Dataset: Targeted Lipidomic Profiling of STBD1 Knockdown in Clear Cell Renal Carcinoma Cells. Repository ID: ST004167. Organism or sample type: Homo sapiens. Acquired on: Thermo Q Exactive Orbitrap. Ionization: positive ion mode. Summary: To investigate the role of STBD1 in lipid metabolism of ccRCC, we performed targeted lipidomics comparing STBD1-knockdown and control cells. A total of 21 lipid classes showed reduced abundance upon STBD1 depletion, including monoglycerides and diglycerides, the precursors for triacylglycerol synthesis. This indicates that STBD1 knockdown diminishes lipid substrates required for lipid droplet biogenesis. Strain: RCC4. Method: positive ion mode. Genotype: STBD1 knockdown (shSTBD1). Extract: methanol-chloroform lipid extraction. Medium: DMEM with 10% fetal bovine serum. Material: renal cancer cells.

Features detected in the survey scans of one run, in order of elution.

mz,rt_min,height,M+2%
807.5434,13.51,6.4e4,-
690.6382,13.51,5.7e4,-
668.6563,13.51,5.0e4,-
842.6653,13.51,2.9e4,-
829.6895,13.54,5.9e4,-
848.6965,13.57,4.6e5,16
618.6196,13.57,4.5e5,10
636.6303,13.57,3.7e5,10
826.7149,13.57,1.6e5,-
808.7043,13.57,7.5e4,-
707.5940,13.57,5.1e4,-
958.7702,13.57,4.3e4,-
815.7016,13.57,4.2e4,-
675.5894,13.57,3.6e4,-
816.6497,13.60,6.0e4,-
688.6236,13.60,3.8e4,-
735.5705,13.60,3.1e4,-
648.6305,13.60,2.2e4,-
494.5305,13.63,7.4e4,-
786.6389,13.63,6.1e4,-
1002.7843,13.63,6.0e4,-
1024.7657,13.63,5.3e4,-
830.6999,13.68,6.1e4,-
536.5775,13.71,2.0e5,-
621.5229,13.71,3.5e4,-
715.5459,13.74,1.5e5,-
1230.1194,13.74,1.2e5,35
437.1940,13.74,1.1e5,-
695.6823,13.74,9.5e4,-
352.8977,13.74,5.7e4,-
804.6854,13.74,3.1e4,-
482.8563,13.74,2.2e4,-
673.5749,13.77,3.2e5,-
663.5331,13.77,3.0e5,10
1272.1301,13.77,1.9e5,39
550.5931,13.77,7.7e4,-
705.5181,13.77,5.6e4,-
788.6536,13.77,4.5e4,-
689.5492,13.77,3.3e4,-
576.4187,13.77,2.3e4,-
773.5054,13.77,2.2e4,-
642.6039,13.77,2.1e4,-
856.7158,13.77,2.1e4,-
699.5906,13.79,1.3e5,-
631.5643,13.79,1.2e5,-
414.2700,13.82,2.6e4,-
964.9016,13.85,3.7e5,18
898.7269,13.85,2.6e5,21
845.8808,13.85,1.5e5,-
686.6428,13.85,6.7e4,-
664.6608,13.85,5.6e4,-
846.6954,13.88,8.6e4,-
920.7093,13.88,4.1e4,-
662.7547,13.88,2.4e4,-
660.6270,13.90,1.6e5,-
850.7107,13.90,9.8e4,-
828.7297,13.90,4.8e4,-
872.7109,13.93,3.7e5,17
638.6451,13.93,1.5e5,-
278.8933,13.93,7.7e4,-
350.2667,13.93,5.1e4,-
894.6936,13.93,4.9e4,-
414.8682,13.93,4.2e4,-
620.6342,13.93,3.9e4,-
536.1660,13.93,3.6e4,-
295.9566,13.93,3.2e4,-
922.7240,13.93,3.1e4,-
725.6057,13.93,2.3e4,-
307.1901,13.93,2.3e4,-
272.9444,13.93,2.2e4,-
1021.3053,13.96,5.3e5,91
979.2827,13.96,1.3e5,-
413.2665,13.96,9.6e4,-
608.6342,13.96,7.9e4,-
420.8852,13.96,7.3e4,-
994.2935,13.96,6.1e4,-
396.4087,13.96,5.5e4,-
847.6988,13.96,5.3e4,-
277.2162,13.96,5.0e4,-
686.4399,13.96,4.9e4,-
690.5067,13.96,3.0e4,-
923.7286,13.96,2.9e4,-
271.1901,13.96,2.8e4,-
571.5517,13.96,2.6e4,-
298.2742,13.96,2.6e4,-
712.4892,13.96,2.5e4,-
485.4684,13.96,2.4e4,-
676.6605,13.99,3.1e5,-
658.6500,13.99,3.0e5,19
856.6792,13.99,1.3e5,-
424.8971,13.99,4.7e4,-
800.6895,13.99,2.8e4,-
737.5832,13.99,2.8e4,-
342.8691,13.99,2.1e4,-
342.3087,14.01,2.1e4,-
840.7292,14.04,3.6e5,-
822.7183,14.04,1.6e5,-
339.2894,14.04,4.5e4,-
843.7345,14.04,3.8e4,-
603.5351,14.04,3.8e4,-
257.1380,14.04,3.1e4,-
686.5547,14.04,3.0e4,-
895.6964,14.04,3.0e4,-
327.2165,14.04,2.7e4,-
279.1954,14.04,2.6e4,-
296.2303,14.04,2.1e4,-
325.2370,14.04,2.1e4,-
816.7043,14.04,2.1e4,-
688.6006,14.07,5.7e5,14
694.6820,14.07,4.7e5,-
737.7496,14.07,4.4e5,19
852.6460,14.07,4.0e5,13
708.6977,14.07,2.8e5,-
874.6266,14.07,2.5e5,16
656.6314,14.07,1.4e5,-
740.6148,14.07,1.4e5,-
730.5855,14.07,1.1e5,38
723.7340,14.07,1.0e5,-
614.6241,14.07,9.8e4,-
689.6430,14.07,7.1e4,-
473.2650,14.07,5.8e4,-
942.6149,14.07,5.5e4,-
736.5432,14.07,3.3e4,-
391.3419,14.07,3.2e4,-
576.4182,14.07,3.0e4,-
263.2002,14.07,2.8e4,-
269.1748,14.07,2.5e4,-
792.8140,14.07,2.5e4,-
210.1123,14.07,2.2e4,-
429.4052,14.07,2.2e4,-
283.2825,14.07,2.1e4,-
465.4531,14.07,2.1e4,-
362.9264,14.09,7.1e4,-
690.6472,14.09,5.7e4,-
220.9345,14.09,4.9e4,-
309.2060,14.09,3.2e4,-
438.1974,14.09,3.0e4,-
932.5873,14.09,2.9e4,-
352.2462,14.09,2.8e4,-
556.8605,14.09,2.5e4,-
399.3472,14.09,2.1e4,-
577.5195,14.12,4.9e4,-
498.9016,14.12,3.1e4,-
690.5823,14.15,1.1e5,-
536.4392,14.26,2.4e4,-
796.6685,14.26,2.1e4,-
960.7854,14.34,2.2e5,22
700.6588,14.34,1.6e5,-
678.6773,14.34,1.3e5,17
608.6350,14.34,4.0e4,-
864.7277,14.37,1.5e5,-
719.7759,14.37,9.4e4,-
686.6431,14.37,9.3e4,-
817.6119,14.37,8.5e4,-
842.7458,14.37,8.1e4,-
612.6451,14.40,4.9e5,11
690.6169,14.40,1.0e5,-
795.6306,14.40,3.4e4,-
593.6716,14.40,3.3e4,-
986.8009,14.42,2.3e5,23
964.8197,14.42,4.4e4,-
982.7850,14.42,3.5e4,-
453.1681,14.51,4.2e4,-
686.6430,14.54,3.5e5,10
564.6089,14.54,1.6e5,-
646.6507,14.54,1.4e5,-
844.6803,14.54,2.9e4,-
664.6610,14.56,1.3e5,-
226.9514,14.59,2.4e5,-
579.6192,14.59,1.3e5,-
369.3517,14.59,3.6e4,-
243.9417,14.59,3.6e4,-
294.9393,14.59,2.6e4,-
280.8903,14.59,2.5e4,-
478.8444,14.59,2.3e4,-
1095.3241,14.62,5.4e5,99
216.9227,14.62,1.4e5,-
1040.2743,14.62,6.4e4,-
250.1777,14.62,5.5e4,-
385.2941,14.62,4.0e4,-
443.3348,14.62,2.9e4,-
437.8758,14.62,2.7e4,-
346.8808,14.62,2.7e4,-
388.2543,14.62,2.5e4,-
413.3242,14.62,2.3e4,-
566.8895,14.62,2.2e4,-
692.5234,14.62,2.1e4,-
225.2212,14.62,2.1e4,-
503.9774,14.65,1.7e5,-
811.7861,14.65,8.4e4,-
407.3329,14.65,8.1e4,-
685.5512,14.65,4.9e4,-
477.3804,14.65,3.1e4,-
327.2015,14.65,2.3e4,-
305.1572,14.65,2.1e4,-
701.6058,14.67,1.8e5,11
522.5615,14.67,1.4e5,-
858.7310,14.67,2.1e4,-
727.6222,14.70,1.1e5,-
633.5802,14.70,3.5e4,-
722.6673,14.70,3.0e4,-
743.5962,14.70,2.1e4,-
675.5911,14.73,5.1e4,-
578.6244,14.76,2.1e5,-
926.7583,14.76,4.8e4,-
988.8167,14.78,5.5e4,-
765.6163,14.78,4.3e4,-
777.7444,14.81,1.7e5,-
990.7880,14.81,2.8e4,-
422.3034,14.81,2.4e4,-
900.7425,14.84,2.5e5,17
690.7858,14.84,1.5e5,-
874.7267,14.84,9.2e4,-
666.6766,14.84,5.8e4,-
688.6579,14.84,5.3e4,-
261.1309,14.84,4.5e4,-
217.1046,14.84,3.8e4,-
399.3086,14.84,3.2e4,-
636.6661,14.86,1.8e5,-
658.6475,14.86,8.2e4,-
922.7246,14.89,3.9e4,-
884.7431,14.89,2.8e4,-
858.6955,14.92,1.8e5,16
903.6627,14.92,7.4e4,-
880.6771,14.92,5.3e4,-
902.6582,14.92,5.2e4,-
514.5206,14.92,3.3e4,-
678.6766,14.94,3.3e5,-
660.6658,14.94,2.6e5,14
616.6515,14.94,7.3e4,-
692.5984,14.94,5.4e4,-
716.6323,14.94,4.1e4,-
592.6398,14.94,2.4e4,-
527.5285,15.00,8.0e4,-
1055.0526,15.00,4.1e4,-
1054.0493,15.00,3.2e4,-
984.7988,15.08,8.6e4,-
614.4842,15.08,7.2e4,-
1030.8193,15.08,4.1e4,-
769.6328,15.08,2.8e4,-
422.8821,15.08,2.4e4,-
381.2979,15.08,2.3e4,-
1170.3437,15.11,4.8e5,74
1169.3429,15.11,3.9e5,-
579.6188,15.11,2.7e5,-
294.9518,15.11,1.2e5,-
685.4363,15.11,1.2e5,-
1010.8158,15.11,4.4e4,-
546.8318,15.11,2.3e4,-
686.2024,15.11,2.2e4,-
510.0100,15.14,9.6e4,-
547.4727,15.14,3.6e4,-
1399.9656,15.14,3.2e4,-
680.6925,15.17,1.9e5,-
636.6657,15.17,5.9e4,-
1416.9924,15.17,4.0e4,-
1421.9477,15.17,3.1e4,-
795.6477,15.17,2.4e4,-
1443.0086,15.22,4.9e4,34
1426.9845,15.22,3.7e4,-
1447.9629,15.25,3.7e4,50
1469.9454,15.25,2.7e4,39
599.5044,15.27,6.3e4,-
1474.9799,15.27,2.9e4,-
1469.0231,15.30,3.9e4,47
729.6372,15.33,1.3e5,-
755.6535,15.36,6.8e4,-
343.2480,15.41,2.3e4,-
907.7286,15.44,5.0e5,-
901.6470,15.44,4.1e5,-
606.6550,15.44,3.3e5,-
441.2992,15.44,6.0e4,-
218.9197,15.44,5.3e4,-
577.4242,15.44,4.4e4,-
666.5079,15.44,4.3e4,-
408.3685,15.44,4.2e4,-
358.3679,15.44,3.4e4,-
625.5197,15.44,2.7e4,-
404.8389,15.44,2.4e4,-
341.2682,15.44,2.4e4,-
206.8939,15.44,2.3e4,-
546.4011,15.44,2.2e4,-
283.2824,15.44,2.2e4,-
234.1852,15.44,2.1e4,-
1243.3630,15.47,2.9e5,-
766.6922,15.47,2.3e5,18
740.6763,15.47,1.6e5,-
723.6267,15.47,9.1e4,-
949.7264,15.47,7.1e4,-
944.7709,15.47,5.9e4,-
1445.9422,15.47,4.1e4,-
217.1949,15.47,3.9e4,-
547.4725,15.47,3.9e4,-
327.2894,15.47,3.6e4,-
208.1332,15.47,2.8e4,-
206.1903,15.47,2.6e4,-
369.2636,15.47,2.3e4,-
1496.9597,15.47,2.3e4,-
541.4509,15.47,2.1e4,-
327.2166,15.47,2.1e4,-
771.6479,15.49,2.0e5,-
1419.0074,15.49,9.6e4,41
1423.9628,15.49,9.1e4,-
1401.9821,15.49,8.8e4,-
928.7734,15.49,6.7e4,-
1467.9292,15.49,4.0e4,-
550.4917,15.49,2.8e4,-
261.2213,15.49,2.4e4,-
1552.9008,15.49,2.4e4,-
718.8166,15.52,2.8e5,-
842.7245,15.52,6.0e4,-
902.7566,15.52,5.7e4,-
575.5039,15.55,3.6e5,-
1445.0232,15.55,1.8e5,40
1449.9789,15.55,1.7e5,45
792.7081,15.55,1.6e5,19
1427.9969,15.55,1.5e5,45
797.6636,15.55,1.3e5,17
873.6948,15.55,1.1e5,-
1471.9580,15.55,8.6e4,-
1042.8629,15.55,6.5e4,-
573.4884,15.55,6.2e4,-
847.6798,15.55,6.0e4,-
1493.9426,15.55,5.9e4,-
889.6698,15.55,2.9e4,-
813.6382,15.55,2.2e4,-
602.5230,15.58,2.5e5,-
1471.0388,15.58,1.8e5,38
620.6710,15.58,1.1e5,-
1497.9762,15.58,8.7e4,50
1068.8783,15.58,6.5e4,-
641.5122,15.58,4.6e4,-
528.5360,15.58,4.4e4,-
1058.8741,15.58,4.3e4,-
1032.8584,15.58,3.2e4,-
1056.0647,15.58,2.5e4,-
474.2685,15.58,2.2e4,-
694.6136,15.60,3.0e5,-
1454.0126,15.60,1.6e5,40
1475.9943,15.60,1.6e5,44
599.5042,15.60,8.5e4,-
1519.9579,15.60,6.1e4,54
1012.8323,15.60,4.2e4,-
728.6186,15.63,1.7e5,-
975.7421,15.63,1.5e5,-
970.7866,15.63,1.4e5,-
996.8025,15.63,5.5e4,-
1001.7578,15.63,5.3e4,-
367.3360,15.63,4.8e4,-
1497.0538,15.63,4.2e4,-
385.3480,15.63,4.2e4,-
950.7274,15.63,3.4e4,-
839.6532,15.63,2.8e4,-
745.5955,15.63,2.5e4,-
1578.9204,15.63,2.3e4,-
596.5984,15.63,2.2e4,-
823.6793,15.66,1.4e5,18
818.7239,15.66,1.4e5,-
519.5310,15.66,3.8e4,-
1437.9793,15.66,3.1e4,-
1415.9958,15.66,2.7e4,-
1434.0245,15.66,2.7e4,-
536.5771,15.66,2.1e4,-
868.7394,15.68,1.4e5,-
849.6945,15.68,1.3e5,-
873.6944,15.68,1.2e5,-
894.7549,15.71,2.5e5,-
899.7108,15.71,2.0e5,-
754.6925,15.71,5.0e4,-
1460.0403,15.71,4.9e4,-
915.6847,15.71,4.6e4,-
1463.9928,15.71,4.4e4,-
759.6478,15.71,4.0e4,-
1442.0109,15.71,3.8e4,-
1486.9788,15.71,2.6e4,-
310.2359,15.71,2.1e4,-
1303.3663,15.74,5.4e5,-
1318.3821,15.74,3.5e5,70
920.7704,15.74,2.1e5,-
925.7258,15.74,1.7e5,-
369.3515,15.74,1.2e5,-
780.7076,15.74,1.1e5,-
785.6630,15.74,9.1e4,-
265.2160,15.74,5.5e4,-
226.1799,15.74,4.0e4,-
615.4894,15.74,2.9e4,-
325.2735,15.74,2.4e4,-
801.8532,15.76,7.7e4,-
237.2211,15.76,4.5e4,-
882.7556,15.76,4.3e4,-
941.6996,15.76,4.2e4,-
887.7102,15.76,2.7e4,-
353.2676,15.76,2.5e4,-
253.1797,15.76,2.3e4,-
946.7864,15.79,2.0e5,-
951.7412,15.79,1.6e5,-
806.7233,15.79,1.1e5,-
811.6785,15.79,9.4e4,-
575.5037,15.82,5.0e5,-
1447.0383,15.82,3.2e5,30
